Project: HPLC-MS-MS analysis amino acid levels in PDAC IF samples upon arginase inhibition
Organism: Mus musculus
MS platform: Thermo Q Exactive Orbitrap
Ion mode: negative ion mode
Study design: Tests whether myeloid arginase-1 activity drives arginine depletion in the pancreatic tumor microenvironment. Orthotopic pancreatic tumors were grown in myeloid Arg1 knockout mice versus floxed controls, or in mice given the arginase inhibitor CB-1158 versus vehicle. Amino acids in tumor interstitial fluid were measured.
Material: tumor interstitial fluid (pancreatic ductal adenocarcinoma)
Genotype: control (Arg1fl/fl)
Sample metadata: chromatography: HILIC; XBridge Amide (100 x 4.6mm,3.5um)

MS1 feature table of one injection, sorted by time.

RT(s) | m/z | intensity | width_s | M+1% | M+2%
257 | 377.161 | 5.1e4 | 6 | - | -
257 | 255.160 | 4.9e4 | 6 | - | -
257 | 199.007 | 4.8e4 | 9 | - | -
257 | 295.153 | 4.7e4 | 7 | - | -
257 | 209.155 | 4.0e4 | 6 | - | -
257 | 270.207 | 4.0e4 | 6 | - | -
257 | 197.118 | 3.4e4 | 11 | - | -
257 | 389.270 | 3.2e4 | 9 | - | -
257 | 264.137 | 3.2e4 | 9 | - | -
257 | 229.144 | 3.1e4 | 11 | - | -
257 | 222.017 | 3.1e4 | 9 | - | -
257 | 115.059 | 3.1e4 | 152 | - | -
257 | 122.072 | 2.8e4 | 75 | - | -
257 | 152.044 | 2.5e4 | 25 | - | -
258 | 297.134 | 6.8e5 | 9 | 16 | -
258 | 387.195 | 6.5e5 | 6 | 21 | 27
258 | 436.284 | 4.3e5 | 7 | 24 | -
258 | 143.108 | 3.2e5 | 13 | - | -
258 | 465.166 | 2.2e5 | 13 | - | -
258 | 333.207 | 2.1e5 | 7 | 19 | -
258 | 464.315 | 1.9e5 | 7 | 23 | -
258 | 452.279 | 9.3e4 | 6 | - | -
258 | 163.040 | 8.2e4 | 13 | - | -
258 | 221.082 | 7.9e4 | 7 | - | -
258 | 159.066 | 7.8e4 | 16 | - | -
258 | 190.949 | 7.6e4 | 31 | - | -
258 | 410.201 | 7.0e4 | 8 | - | -
258 | 369.229 | 6.3e4 | 7 | - | -
258 | 226.145 | 6.2e4 | 6 | - | -
258 | 173.118 | 5.7e4 | 9 | - | -
258 | 157.051 | 5.4e4 | 45 | - | -
258 | 96.970 | 5.4e4 | 16 | - | -
258 | 476.278 | 5.3e4 | 6 | - | -
258 | 287.223 | 5.2e4 | 9 | - | -
258 | 329.234 | 4.8e4 | 6 | - | -
258 | 414.214 | 4.0e4 | 10 | - | -
258 | 236.971 | 3.4e4 | 26 | - | -
258 | 250.145 | 3.3e4 | 6 | - | -
258 | 173.082 | 3.3e4 | 14 | - | -
258 | 427.198 | 2.9e4 | 8 | - | -
260 | 232.980 | 2.6e4 | 9 | - | -
261 | 173.004 | 2.3e5 | 13 | - | -
261 | 172.958 | 1.5e5 | 15 | - | -
261 | 238.994 | 1.0e5 | 31 | - | -
261 | 175.001 | 9.2e4 | 13 | - | -
261 | 141.022 | 8.9e4 | 48 | - | -
261 | 226.996 | 7.5e4 | 13 | - | -
261 | 267.090 | 7.1e4 | 15 | - | -
261 | 141.024 | 4.3e4 | 36 | - | -
261 | 141.062 | 4.0e4 | 37 | - | -
261 | 129.051 | 3.8e4 | 8 | - | -
261 | 138.988 | 3.7e4 | 29 | - | -
261 | 120.017 | 3.5e4 | 36 | - | -
261 | 320.997 | 2.7e4 | 26 | - | -
261 | 89.047 | 2.6e4 | 48 | - | -
261 | 180.038 | 2.4e4 | 29 | - | -
261 | 228.993 | 1.9e4 | 12 | - | -
262 | 116.973 | 6.7e5 | 31 | - | -
262 | 217.003 | 5.0e5 | 26 | 7 | -
262 | 208.935 | 2.9e5 | 13 | - | -
262 | 201.026 | 2.1e5 | 19 | 11 | -
262 | 127.001 | 1.7e5 | 48 | - | -
262 | 210.932 | 1.0e5 | 25 | - | -
262 | 141.011 | 1.0e5 | 19 | - | -
262 | 250.982 | 8.4e4 | 12 | - | -
262 | 84.952 | 5.1e4 | 37 | - | -
262 | 196.994 | 4.2e4 | 13 | - | -
262 | 142.041 | 3.7e4 | 111 | - | -
262 | 400.003 | 3.3e4 | 6 | - | -
262 | 209.934 | 3.2e4 | 10 | - | -
262 | 252.979 | 3.1e4 | 12 | - | -
262 | 120.020 | 2.9e4 | 32 | - | -
262 | 154.058 | 2.9e4 | 48 | - | -
262 | 96.922 | 2.3e4 | 25 | - | -
264 | 234.976 | 7.0e4 | 50 | - | -
264 | 129.051 | 5.5e4 | 12 | - | -
264 | 293.004 | 5.0e4 | 16 | - | -
264 | 171.027 | 3.5e4 | 35 | - | -
264 | 192.959 | 3.2e4 | 10 | - | -
264 | 232.925 | 3.2e4 | 22 | - | -
264 | 203.997 | 2.6e4 | 12 | - | -
264 | 156.938 | 2.4e4 | 60 | - | -
264 | 121.014 | 2.3e4 | 63 | - | -
264 | 141.056 | 2.1e4 | 23 | - | -
264 | 127.997 | 2.1e4 | 32 | - | -
264 | 312.927 | 1.9e4 | 37 | - | -
265 | 114.056 | 4.6e5 | 275 | - | -
265 | 82.954 | 1.8e5 | 35 | - | -
265 | 237.994 | 1.4e5 | 12 | - | -
265 | 231.992 | 1.3e5 | 17 | - | -
265 | 179.012 | 1.2e5 | 17 | - | -
265 | 309.075 | 1.1e5 | 16 | - | -
265 | 254.968 | 6.9e4 | 69 | - | -
265 | 178.881 | 6.8e4 | 18 | - | -
265 | 156.984 | 6.3e4 | 48 | - | -
265 | 287.002 | 6.0e4 | 18 | - | -
265 | 336.971 | 3.9e4 | 26 | - | -
265 | 360.130 | 3.3e4 | 25 | - | -
265 | 126.866 | 2.8e4 | 23 | - | -
265 | 235.974 | 2.5e4 | 37 | - | -
265 | 141.026 | 2.4e4 | 13 | - | -
265 | 100.934 | 2.2e4 | 34 | - | -
265 | 162.077 | 2.0e4 | 7 | - | -
265 | 328.901 | 1.9e4 | 12 | - | -
265 | 230.923 | 1.8e4 | 22 | - | -
267 | 306.924 | 4.9e5 | 10 | 6 | -
267 | 61.020 | 5.1e4 | 10 | - | -
267 | 286.912 | 4.4e4 | 25 | - | -
267 | 180.879 | 3.1e4 | 16 | - | -
267 | 249.808 | 2.9e4 | 13 | - | -
267 | 314.980 | 2.6e4 | 12 | - | -
267 | 119.039 | 2.5e4 | 55 | - | -
267 | 288.909 | 2.3e4 | 9 | - | -
267 | 125.043 | 2.3e4 | 50 | - | -
267 | 157.044 | 2.2e4 | 62 | - | -
268 | 167.932 | 2.9e4 | 31 | - | -
268 | 193.087 | 2.5e4 | 63 | - | -
268 | 404.016 | 1.7e4 | 10 | - | -
270 | 114.936 | 4.5e4 | 60 | - | -
270 | 125.900 | 3.3e4 | 13 | - | -
271 | 247.810 | 5.1e4 | 18 | - | -
273 | 155.874 | 1.0e5 | 28 | - | -
273 | 129.051 | 6.6e4 | 12 | - | -
274 | 157.872 | 5.2e4 | 25 | - | -
274 | 249.007 | 2.6e4 | 52 | - | -
274 | 148.062 | 2.1e4 | 38 | - | -
274 | 474.222 | 1.6e4 | 15 | - | -
276 | 182.046 | 3.8e5 | 37 | - | -
276 | 242.007 | 2.7e5 | 28 | - | -
276 | 223.020 | 1.6e5 | 13 | - | -
276 | 143.021 | 9.7e4 | 72 | - | -
276 | 267.028 | 4.4e4 | 22 | - | -
276 | 196.843 | 3.0e4 | 18 | - | -
276 | 142.999 | 2.1e4 | 10 | - | -
277 | 211.059 | 1.8e5 | 23 | 9 | -
277 | 227.033 | 1.2e5 | 31 | - | -
277 | 188.952 | 9.7e4 | 32 | - | -
277 | 214.033 | 6.7e4 | 21 | - | -
277 | 187.014 | 4.4e4 | 22 | - | -
277 | 202.988 | 4.3e4 | 21 | - | -
277 | 209.082 | 3.2e4 | 31 | - | -
277 | 171.078 | 2.2e4 | 34 | - | -
277 | 201.982 | 2.1e4 | 38 | - | -
277 | 294.047 | 1.7e4 | 22 | - | -
277 | 180.067 | 1.6e4 | 10 | - | -
277 | 204.986 | 1.5e4 | 13 | - | -
277 | 268.031 | 1.5e4 | 9 | - | -
279 | 202.051 | 1.3e5 | 31 | 14 | -
279 | 138.056 | 4.0e4 | 45 | - | -
279 | 230.007 | 3.0e4 | 32 | - | -
279 | 169.018 | 2.7e4 | 34 | - | -
279 | 112.999 | 2.7e4 | 64 | - | -
279 | 313.238 | 1.7e4 | 12 | - | -
279 | 209.118 | 1.6e4 | 22 | - | -
280 | 130.944 | 7.0e4 | 35 | - | -
280 | 318.738 | 6.1e4 | 18 | - | -
280 | 181.051 | 5.2e4 | 28 | - | -
280 | 129.060 | 5.2e4 | 34 | - | -
280 | 211.883 | 4.4e4 | 25 | - | -
280 | 183.049 | 3.0e4 | 34 | - | -
280 | 159.992 | 2.7e4 | 112 | - | -
280 | 215.838 | 2.6e4 | 24 | - | -
280 | 383.244 | 2.5e4 | 27 | - | -
280 | 326.111 | 2.1e4 | 53 | - | -
280 | 65.016 | 1.9e4 | 10 | - | -
280 | 173.072 | 1.5e4 | 13 | - | -
282 | 300.922 | 5.2e5 | 21 | 7 | -
282 | 316.739 | 1.3e5 | 19 | - | -
282 | 164.036 | 2.7e4 | 40 | - | -
282 | 160.842 | 2.5e4 | 34 | - | -
282 | 115.921 | 2.3e4 | 37 | - | -
282 | 162.839 | 2.0e4 | 34 | - | -
283 | 259.813 | 1.4e5 | 32 | - | -
283 | 261.813 | 1.3e5 | 32 | - | -
283 | 235.954 | 6.0e4 | 31 | - | -
283 | 257.176 | 1.5e4 | 9 | - | -
287 | 140.841 | 2.0e4 | 25 | - | -
287 | 89.113 | 1.6e4 | 12 | - | -
289 | 224.803 | 1.4e5 | 21 | - | -
289 | 226.801 | 1.0e5 | 21 | - | -
289 | 130.992 | 9.7e4 | 42 | - | -
289 | 140.973 | 3.3e4 | 13 | - | -
289 | 228.799 | 2.5e4 | 18 | - | -
289 | 66.011 | 1.7e4 | 26 | - | -
289 | 309.280 | 1.6e4 | 18 | - | -
290 | 129.052 | 5.2e4 | 9 | - | -
290 | 169.877 | 5.0e4 | 12 | - | -
290 | 119.039 | 2.7e4 | 63 | - | -
290 | 200.023 | 1.9e4 | 25 | - | -
290 | 146.972 | 1.8e4 | 13 | - | -
290 | 157.006 | 1.6e4 | 37 | - | -
292 | 182.930 | 2.4e4 | 21 | - | -
292 | 254.994 | 1.5e4 | 10 | - | -
292 | 165.837 | 1.5e4 | 24 | - | -
293 | 261.138 | 8.7e4 | 21 | - | -
293 | 257.819 | 2.5e4 | 33 | - | -
295 | 125.900 | 5.5e4 | 24 | - | -
295 | 288.157 | 5.4e4 | 30 | - | -
295 | 61.020 | 4.6e4 | 18 | - | -
295 | 189.862 | 2.9e4 | 37 | - | -
295 | 255.822 | 2.9e4 | 28 | - | -
295 | 140.036 | 2.7e4 | 107 | - | -
295 | 270.778 | 2.4e4 | 25 | - | -
295 | 445.187 | 1.5e4 | 35 | - | -
296 | 303.072 | 2.5e5 | 33 | - | -
296 | 199.805 | 7.0e4 | 35 | - | -
296 | 167.837 | 6.0e4 | 35 | - | -
296 | 487.306 | 4.1e4 | 19 | - | -
296 | 401.241 | 3.4e4 | 34 | - | -
296 | 143.054 | 2.4e4 | 59 | - | -
296 | 191.858 | 2.4e4 | 37 | - | -
296 | 268.779 | 2.3e4 | 27 | - | -
296 | 124.999 | 1.7e4 | 13 | - | -
296 | 186.114 | 1.7e4 | 38 | - | -
296 | 232.925 | 1.6e4 | 15 | - | -
298 | 132.868 | 2.8e5 | 35 | - | -
298 | 197.808 | 1.4e5 | 37 | - | -
298 | 195.811 | 1.2e5 | 35 | - | -
298 | 169.878 | 8.8e4 | 58 | - | -
298 | 136.863 | 7.4e4 | 37 | - | -
298 | 141.024 | 3.1e4 | 21 | - | -
298 | 374.222 | 2.5e4 | 24 | - | -
298 | 287.002 | 1.8e4 | 13 | - | -
298 | 152.035 | 1.6e4 | 10 | - | -
299 | 134.889 | 3.3e4 | 10 | - | -
299 | 127.897 | 2.6e4 | 47 | - | -
299 | 210.990 | 2.1e4 | 13 | - | -
299 | 160.869 | 1.7e4 | 18 | - | -
301 | 241.181 | 1.7e5 | 25 | 15 | -
301 | 194.906 | 4.4e4 | 31 | - | -
301 | 60.020 | 3.6e4 | 9 | - | -
301 | 208.994 | 2.2e4 | 16 | - | -
301 | 74.033 | 2.0e4 | 25 | - | -
301 | 120.057 | 1.7e4 | 18 | - | -
301 | 201.802 | 1.5e4 | 19 | - | -
301 | 213.017 | 1.5e4 | 18 | - | -
302 | 236.953 | 2.6e4 | 24 | - | -
302 | 210.991 | 2.1e4 | 16 | - | -
302 | 255.219 | 2.0e4 | 28 | - | -
305 | 313.238 | 1.7e4 | 15 | - | -
307 | 109.004 | 5.1e4 | 145 | - | -
307 | 243.197 | 4.7e4 | 22 | - | -
307 | 236.078 | 3.0e4 | 21 | - | -
307 | 111.961 | 3.0e4 | 50 | - | -
307 | 136.899 | 2.8e4 | 16 | - | -
307 | 321.850 | 1.6e4 | 15 | - | -
308 | 239.165 | 5.2e5 | 19 | 16 | -
308 | 124.002 | 7.3e4 | 38 | - | -
308 | 156.985 | 4.9e4 | 63 | - | -
308 | 171.874 | 3.2e4 | 75 | - | -
308 | 156.945 | 2.4e4 | 27 | - | -
308 | 127.997 | 1.7e4 | 12 | - | -
310 | 135.895 | 6.7e5 | 28 | 5 | 31
310 | 209.949 | 4.2e5 | 31 | 13 | 15
310 | 158.939 | 4.0e5 | 31 | - | -
310 | 110.976 | 1.4e5 | 52 | - | -
310 | 167.878 | 1.0e5 | 72 | - | -
310 | 159.939 | 6.5e4 | 31 | - | -
310 | 92.026 | 5.0e4 | 125 | - | -
310 | 62.985 | 3.5e4 | 21 | - | -
310 | 147.963 | 2.3e4 | 44 | - | -
310 | 299.259 | 2.2e4 | 31 | - | -
310 | 265.181 | 2.0e4 | 24 | - | -
310 | 308.911 | 1.7e4 | 18 | - | -
311 | 161.914 | 1.2e5 | 12 | - | -
311 | 153.869 | 1.1e5 | 25 | - | -
311 | 160.935 | 1.0e5 | 28 | - | -
311 | 63.993 | 6.4e4 | 35 | - | -
311 | 216.880 | 4.8e4 | 13 | - | -
311 | 263.016 | 3.9e4 | 16 | - | -
311 | 148.970 | 3.8e4 | 46 | - | -
311 | 218.876 | 2.8e4 | 10 | - | -
311 | 225.927 | 1.8e4 | 7 | - | -
311 | 395.783 | 1.7e4 | 15 | - | -
311 | 93.009 | 1.5e4 | 15 | - | -
312 | 73.030 | 5.0e5 | 131 | - | -
312 | 243.899 | 3.7e5 | 9 | - | -
312 | 159.965 | 1.7e5 | 28 | - | -
312 | 245.895 | 1.3e5 | 9 | - | -
312 | 364.843 | 3.9e4 | 10 | - | -
312 | 348.869 | 2.5e4 | 9 | - | -
312 | 247.918 | 2.1e4 | 9 | - | -
312 | 104.035 | 1.9e4 | 19 | - | -
312 | 119.031 | 1.8e4 | 12 | - | -
314 | 91.030 | 3.1e5 | 70 | - | -
314 | 132.900 | 2.8e5 | 28 | - | -
314 | 143.991 | 2.4e5 | 49 | - | -
314 | 85.005 | 1.4e5 | 88 | - | -
314 | 82.030 | 7.9e4 | 157 | - | -
314 | 164.938 | 7.0e4 | 13 | - | -
314 | 175.025 | 7.0e4 | 34 | - | -
314 | 125.900 | 5.8e4 | 40 | - | -
314 | 138.890 | 5.1e4 | 29 | - | -
314 | 124.984 | 4.2e4 | 31 | - | -
314 | 263.891 | 3.5e4 | 10 | - | -
314 | 235.992 | 2.9e4 | 18 | - | -
314 | 94.030 | 2.9e4 | 111 | - | -
314 | 112.015 | 2.5e4 | 79 | - | -
314 | 61.983 | 2.2e4 | 18 | - | -
314 | 72.009 | 1.7e4 | 45 | - | -
314 | 297.153 | 1.7e4 | 12 | - | -
314 | 66.011 | 1.6e4 | 24 | - | -
314 | 422.802 | 1.5e4 | 6 | - | -
314 | 397.781 | 1.5e4 | 13 | - | -
316 | 155.866 | 7.1e4 | 28 | - | -
316 | 114.936 | 5.3e4 | 32 | - | -
316 | 105.960 | 4.8e4 | 82 | - | -
316 | 236.017 | 2.8e4 | 8 | - | -
316 | 236.873 | 2.6e4 | 15 | - | -
316 | 337.824 | 2.6e4 | 19 | - | -
316 | 116.934 | 2.5e4 | 58 | - | -
316 | 61.991 | 2.4e4 | 12 | - | -
316 | 182.989 | 2.2e4 | 18 | - | -
316 | 79.030 | 2.1e4 | 54 | - | -
316 | 148.062 | 1.9e4 | 20 | - | -
316 | 141.056 | 1.7e4 | 6 | - | -
316 | 141.066 | 1.5e4 | 12 | - | -
317 | 69.009 | 4.2e5 | 64 | - | -
317 | 160.911 | 2.5e5 | 51 | - | -
317 | 61.990 | 5.9e4 | 16 | - | -
317 | 124.052 | 2.7e4 | 19 | - | -
317 | 115.051 | 1.7e4 | 40 | - | -
317 | 161.964 | 1.6e4 | 10 | - | -
319 | 230.007 | 1.5e4 | 9 | - | -
320 | 108.902 | 5.3e5 | 9 | - | -
320 | 135.921 | 4.9e5 | 22 | - | -
320 | 119.947 | 4.4e5 | 57 | - | -
320 | 158.912 | 2.7e5 | 51 | - | -
320 | 121.944 | 1.6e5 | 56 | - | -
320 | 219.015 | 1.5e5 | 29 | - | -
320 | 134.944 | 1.5e5 | 29 | - | -
320 | 137.918 | 1.4e5 | 28 | - | -
320 | 347.026 | 1.1e5 | 7 | - | -
320 | 106.041 | 8.4e4 | 15 | - | -
320 | 216.015 | 7.7e4 | 21 | - | -
320 | 169.834 | 7.0e4 | 37 | - | -
320 | 391.978 | 5.7e4 | 9 | - | -
320 | 383.003 | 3.1e4 | 9 | - | -
320 | 287.002 | 3.0e4 | 9 | - | -
320 | 127.051 | 2.7e4 | 65 | - | -
320 | 150.890 | 2.4e4 | 46 | - | -
320 | 230.923 | 2.3e4 | 10 | - | -
320 | 132.057 | 1.9e4 | 10 | - | -
320 | 160.868 | 1.5e4 | 10 | - | -
321 | 132.947 | 5.7e5 | 19 | - | -
321 | 110.899 | 3.6e5 | 9 | - | -
321 | 165.019 | 3.3e5 | 44 | 7 | -
321 | 92.928 | 3.1e5 | 19 | - | -
321 | 111.009 | 2.3e5 | 27 | - | -
321 | 237.150 | 2.2e5 | 10 | - | -
321 | 94.925 | 2.0e5 | 19 | - | -
321 | 289.057 | 1.6e5 | 9 | - | -
321 | 130.957 | 1.5e5 | 9 | - | -
321 | 115.004 | 1.4e5 | 29 | - | -
321 | 241.031 | 1.1e5 | 46 | - | -
321 | 301.052 | 8.1e4 | 12 | - | -
321 | 141.012 | 7.9e4 | 26 | - | -
321 | 117.929 | 7.2e4 | 22 | - | -
321 | 447.135 | 6.4e4 | 10 | - | -
321 | 311.169 | 6.0e4 | 56 | - | -
321 | 156.985 | 4.9e4 | 36 | - | -
321 | 325.185 | 4.7e4 | 59 | - | -
321 | 112.896 | 4.3e4 | 9 | - | -
321 | 398.032 | 4.2e4 | 79 | - | -
321 | 96.009 | 3.5e4 | 69 | - | -
321 | 96.922 | 3.4e4 | 7 | - | -
321 | 206.163 | 2.5e4 | 59 | - | -
321 | 315.042 | 2.5e4 | 28 | - | -
321 | 263.041 | 2.4e4 | 9 | - | -
321 | 141.036 | 2.2e4 | 6 | - | -
321 | 339.200 | 2.1e4 | 24 | - | -
321 | 124.999 | 1.9e4 | 9 | - | -
321 | 140.997 | 1.8e4 | 18 | - | -
323 | 191.056 | 6.8e4 | 16 | - | -
323 | 241.012 | 4.5e4 | 10 | - | -
323 | 243.028 | 3.6e4 | 12 | - | -
323 | 121.102 | 2.7e4 | 9 | - | -
323 | 86.025 | 2.0e4 | 69 | - | -
324 | 129.050 | 3.1e5 | 10 | - | -
324 | 129.092 | 2.8e5 | 16 | 7 | -
324 | 181.051 | 1.6e5 | 7 | - | -
324 | 177.041 | 1.1e5 | 14 | - | -
324 | 163.040 | 9.5e4 | 9 | - | -
324 | 249.126 | 8.1e4 | 6 | - | -
324 | 360.130 | 6.4e4 | 7 | - | -
324 | 180.067 | 4.9e4 | 7 | - | -
324 | 153.056 | 4.3e4 | 9 | - | -
326 | 333.111 | 7.0e5 | 7 | 17 | 33
326 | 185.118 | 5.9e5 | 7 | 12 | -
326 | 248.080 | 5.7e5 | 6 | - | -
326 | 227.033 | 5.3e5 | 7 | - | -
326 | 427.198 | 4.0e5 | 6 | - | -
326 | 163.077 | 3.7e5 | 6 | - | -
326 | 211.134 | 3.5e5 | 6 | - | -
326 | 253.145 | 2.6e5 | 6 | - | -
326 | 205.160 | 1.7e5 | 57 | - | -
326 | 141.092 | 1.7e5 | 9 | - | -
326 | 135.076 | 1.6e5 | 7 | - | -
326 | 317.197 | 1.6e5 | 6 | - | -
326 | 483.177 | 1.5e5 | 6 | - | -
